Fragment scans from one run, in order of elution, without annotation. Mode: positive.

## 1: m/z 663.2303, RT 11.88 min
123.047|30;197.088|22;209.088|17;329.174|21;403.212|17;626.442|18;626.960|18;648.465|67;648.716|63;648.966|70;649.216|24;659.473|24;659.723|174;659.975|146;660.226|125;660.479|39;660.728|16;663.229|999

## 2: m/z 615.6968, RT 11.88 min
123.047|63;137.064|42;181.092|67;195.108|40;197.088|51;209.088|29;237.122|27;253.153|29;295.168|24;311.164|26;329.176|45;341.173|21;612.444|30;612.947|25;613.352|25;613.450|20;613.582|39;615.696|999

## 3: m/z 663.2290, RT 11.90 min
123.047|11;137.064|18;197.087|12;226.960|10;255.133|14;271.131|11;329.172|10;626.447|11;648.464|40;648.715|45;648.966|33;649.218|17;659.470|9;659.722|102;659.975|74;660.226|60;660.471|30;663.228|999

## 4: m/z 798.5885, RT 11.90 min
754.787|7;755.042|6;765.548|8;765.797|12;766.048|8;766.297|6;778.906|39;779.240|46;779.576|25;779.910|12;780.242|5;795.582|7;798.588|999

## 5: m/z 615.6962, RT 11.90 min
123.047|79;137.064|30;179.075|29;181.092|55;193.096|24;195.108|39;197.088|31;209.089|23;237.121|41;255.131|36;295.168|22;313.178|30;329.171|40;612.446|33;612.949|21;613.353|26;613.586|39;615.695|999

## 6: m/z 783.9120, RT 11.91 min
754.792|12;764.229|432;764.564|426;764.898|248;765.232|116;765.559|71;765.796|57;765.900|15;766.046|49;766.296|34;766.550|14;766.795|9;779.572|9;779.909|28;780.242|60;780.576|28;780.904|11;783.912|999

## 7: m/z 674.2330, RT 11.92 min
123.047|11;137.063|7;181.090|8;195.109|7;197.088|5;209.086|7;237.120|6;253.117|7;255.134|8;313.176|5;329.170|8;637.451|5;662.977|6;670.732|6;670.982|9;671.477|6;671.621|7;674.233|999

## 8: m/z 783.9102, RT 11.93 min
743.533|7;743.778|8;744.030|6;755.037|7;764.227|219;764.562|250;764.896|136;765.231|68;765.559|34;765.796|40;765.902|10;766.048|35;766.297|25;766.549|11;779.905|17;780.244|29;780.577|13;783.910|999

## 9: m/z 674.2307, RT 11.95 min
123.047|16;137.062|7;181.090|8;183.070|6;197.085|9;209.084|6;211.101|5;221.125|5;237.118|7;255.132|8;313.175|6;329.172|7;369.203|8;662.971|21;663.226|6;670.984|9;674.230|999

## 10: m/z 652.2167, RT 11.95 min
123.046|35;137.061|19;181.090|24;193.089|14;197.086|31;209.087|20;223.103|21;237.119|15;329.172|16;637.451|29;637.704|37;637.954|24;648.458|14;648.715|80;648.963|102;649.212|83;649.466|42;652.217|999

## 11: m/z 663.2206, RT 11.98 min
123.045|8;137.064|8;179.075|6;181.089|6;193.088|8;197.085|8;209.085|9;659.718|6;659.967|9;660.219|6;661.457|6;663.220|999

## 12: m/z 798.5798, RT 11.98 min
754.780|5;765.786|6;766.038|6;798.579|999

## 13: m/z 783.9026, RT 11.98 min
764.219|38;764.554|38;764.889|23;765.224|12;765.539|9;765.786|14;766.039|13;766.290|7;783.903|999

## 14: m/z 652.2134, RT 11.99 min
123.045|26;137.061|10;177.095|9;181.088|10;193.091|9;209.085|14;211.101|8;237.120|12;255.129|10;329.172|18;351.190|8;637.705|19;648.710|23;648.957|34;649.209|14;649.377|9;649.460|16;652.213|999

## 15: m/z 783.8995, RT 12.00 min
764.217|25;764.555|23;764.885|12;765.221|6;765.536|8;765.784|10;766.035|11;766.284|5;783.900|999

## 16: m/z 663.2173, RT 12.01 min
123.046|6;181.088|6;197.085|8;209.085|7;211.099|6;651.958|7;659.710|5;663.217|999

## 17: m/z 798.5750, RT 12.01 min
797.874|5;798.241|791;798.576|999;798.804|6;798.910|713;799.058|8

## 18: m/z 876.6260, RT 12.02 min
123.046|6;783.565|10;783.899|9;784.234|6;798.243|8;798.572|12;798.907|12;799.243|7;812.916|6;813.588|6;827.594|12;827.929|26;828.260|17;828.600|5;832.595|7;832.941|6;833.266|6;876.627|999

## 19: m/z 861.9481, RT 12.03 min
783.563|14;783.901|18;784.227|12;784.559|6;798.236|9;798.574|13;798.903|9;812.913|33;813.247|41;813.583|42;813.917|20;814.255|14;814.583|6;824.568|10;842.260|9;842.599|11;846.582|6;861.947|999

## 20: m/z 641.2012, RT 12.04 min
123.044|38;181.088|22;193.088|16;195.103|19;197.083|16;200.955|17;209.085|17;223.102|18;237.115|21;251.133|17;341.165|18;626.690|21;637.697|39;637.950|30;638.202|23;638.443|17;639.348|19;641.201|999

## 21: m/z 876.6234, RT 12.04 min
123.044|8;783.560|9;783.894|8;784.229|11;798.237|12;798.573|18;798.903|13;799.236|6;813.244|9;827.585|9;827.922|13;828.264|10;828.602|6;832.263|10;832.594|6;832.930|8;847.271|10;876.624|999

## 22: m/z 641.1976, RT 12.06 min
123.045|35;137.060|23;163.078|11;181.087|19;195.102|12;200.960|11;211.100|13;221.119|14;237.114|19;255.122|14;267.127|12;295.159|13;329.164|19;341.166|13;637.688|18;637.944|25;638.198|14;641.198|999

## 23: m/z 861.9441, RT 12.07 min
783.552|12;783.900|17;784.223|13;784.560|8;798.231|6;798.569|14;798.899|6;799.240|6;812.906|21;813.245|45;813.577|23;813.911|13;814.247|6;824.314|6;859.437|5;861.943|999

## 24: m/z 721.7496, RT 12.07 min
123.043|20;181.086|19;226.957|19;684.975|35;685.226|66;685.473|42;685.729|23;685.972|18;707.238|24;707.493|23;710.493|41;710.742|26;710.993|20;718.247|26;718.495|63;718.744|25;718.994|20;721.750|999

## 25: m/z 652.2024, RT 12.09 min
123.044|13;137.059|6;179.071|6;183.064|6;193.086|5;197.081|11;209.082|8;237.115|9;255.126|6;329.162|9;640.945|7;649.349|6;649.468|9;652.202|999

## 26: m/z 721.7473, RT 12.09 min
123.043|19;226.956|13;237.115|14;403.206|14;684.972|33;685.222|50;685.470|44;685.725|21;688.729|17;706.980|18;707.243|17;707.487|24;710.484|39;710.735|25;718.244|40;718.493|32;718.744|20;721.747|999

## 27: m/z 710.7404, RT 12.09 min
123.044|20;195.102|19;673.966|46;674.214|71;674.465|72;674.719|41;695.976|34;696.231|57;696.481|55;696.730|24;699.481|23;699.735|24;706.987|20;707.236|88;707.487|105;707.736|53;707.988|28;710.741|999

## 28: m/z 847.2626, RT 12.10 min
123.043|5;783.555|18;783.888|23;784.223|16;798.230|54;798.565|103;798.901|69;799.233|38;799.565|12;813.559|6;827.584|6;827.918|8;828.243|5;843.598|7;844.608|6;845.463|6;847.265|999

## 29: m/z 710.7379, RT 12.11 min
123.044|22;200.956|20;673.963|38;674.211|72;674.464|75;674.712|33;674.965|24;695.975|32;696.227|47;696.475|29;696.732|20;699.481|30;699.726|21;707.230|60;707.485|49;707.733|44;707.987|21;710.738|999

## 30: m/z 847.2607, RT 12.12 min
123.044|7;783.557|20;783.887|27;784.222|23;798.227|60;798.563|104;798.895|75;799.234|39;799.565|15;799.893|7;813.300|8;813.560|10;827.909|6;828.261|5;844.594|6;845.454|6;845.597|6;847.261|999

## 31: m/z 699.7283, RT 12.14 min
123.042|57;226.954|81;237.112|29;662.954|124;663.203|167;663.459|90;663.705|59;663.957|52;684.964|82;685.216|148;685.466|95;685.717|47;688.464|29;696.223|152;696.473|189;696.725|106;696.975|55;699.727|999

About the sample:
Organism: Mus musculus
MS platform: maXis
Preparation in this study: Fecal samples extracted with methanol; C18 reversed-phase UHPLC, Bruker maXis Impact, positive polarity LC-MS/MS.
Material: feces
Method: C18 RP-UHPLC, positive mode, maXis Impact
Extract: methanol
Dataset: SEED Mouse Fecal
MassIVE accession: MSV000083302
